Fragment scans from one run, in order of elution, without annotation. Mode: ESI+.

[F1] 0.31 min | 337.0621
mz,intensity
337.0622,999
293.0722,8
279.0566,170
265.0654,15
261.0458,32
247.0669,74
235.0670,18
233.0513,61
221.0877,57
221.0528,16
217.0564,62
204.0246,284
203.0768,144
203.0397,9
189.0615,12
182.0426,15
178.0089,54
175.0455,86
174.0140,8
164.0296,25
160.0346,34
146.0190,62
138.0527,70
134.0188,9
132.0033,175
103.9845,15
72.0813,14
62.9822,29

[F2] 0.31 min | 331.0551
mz,intensity
331.0534,999
305.0662,72
287.0553,386
269.0447,162
261.0766,40
251.0343,56
245.0452,19
243.0656,220
225.0549,356
217.0859,25
213.0550,28
207.0448,23
201.0548,33
200.0232,25
199.0757,98
197.0602,22
183.0444,20
181.0650,70
179.0493,19
172.0281,33
164.0231,43
155.0495,18
146.0124,25
144.0334,28
142.0175,30
128.0019,21
125.1073,50
56.9653,145

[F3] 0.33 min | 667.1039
mz,intensity
375.0150,999
353.1549,54
331.0551,212
315.0803,846
268.7221,41
178.0331,54
51.0468,34

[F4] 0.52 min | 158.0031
mz,intensity
158.0030,41
134.0093,13
130.0081,32
125.0027,999
112.1121,49
112.0758,19
106.9920,914
97.0077,434
78.9974,186
60.9870,15

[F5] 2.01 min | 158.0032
mz,intensity
158.0037,30
148.0185,25
130.0081,33
125.0026,909
122.8544,12
120.0227,14
106.9920,999
97.0077,455
78.9973,219

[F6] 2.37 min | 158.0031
mz,intensity
158.0031,40
148.0171,15
130.0081,24
125.0026,944
106.9920,999
97.0077,494
78.9972,254
78.0226,12
72.0606,11
60.9871,12

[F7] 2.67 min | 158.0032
mz,intensity
158.0028,31
148.0188,17
130.0081,39
129.9794,17
125.0027,942
109.9002,13
106.9921,999
97.0077,498
91.9532,15
84.0328,15
78.9973,249
60.9869,17

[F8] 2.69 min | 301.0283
mz,intensity
301.0292,999
275.0501,437
205.9339,65
203.0005,143
199.0180,77
160.9279,63
123.0441,247
96.0645,73
69.0225,51
59.8874,72

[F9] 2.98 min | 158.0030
mz,intensity
158.0034,23
130.0076,38
129.9795,16
125.0026,950
120.0243,18
106.9920,999
97.0077,465
78.9973,207
73.0287,15
60.9870,19

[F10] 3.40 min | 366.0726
mz,intensity
366.0716,999
314.2031,127
314.1664,145
226.9635,74
130.9330,71
122.0602,75
92.0497,140

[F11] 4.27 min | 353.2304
mz,intensity
353.2302,999
295.2484,79
281.2246,64
236.1013,218
235.0975,188
208.0951,414
207.0916,223
191.0699,118
181.0845,97
123.0419,64
66.9032,55

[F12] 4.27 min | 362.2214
mz,intensity
362.2241,83
345.1965,49
314.2947,121
291.1491,999
250.7944,38
235.0876,121
210.0912,135
209.1079,49
208.0759,123
194.0967,199
176.1428,37
67.0071,32

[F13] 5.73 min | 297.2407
mz,intensity
297.2404,999
278.5639,62
233.6048,55
168.3926,52
141.5962,49
139.4629,53
84.4687,58
82.9454,62
78.5995,141

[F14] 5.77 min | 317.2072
mz,intensity
317.2073,999
154.8188,67
62.9821,516

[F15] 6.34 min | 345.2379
mz,intensity
345.2380,999
291.7353,37
243.0054,49
142.0960,35
137.0576,35
123.0418,84
112.0993,114
62.9822,609

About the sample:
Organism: Homo sapiens
Mass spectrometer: Q Exactive
Sample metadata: material: plasma; clinical group: osteoarthritis
Project: 05122022 Osteoarthritis plasma
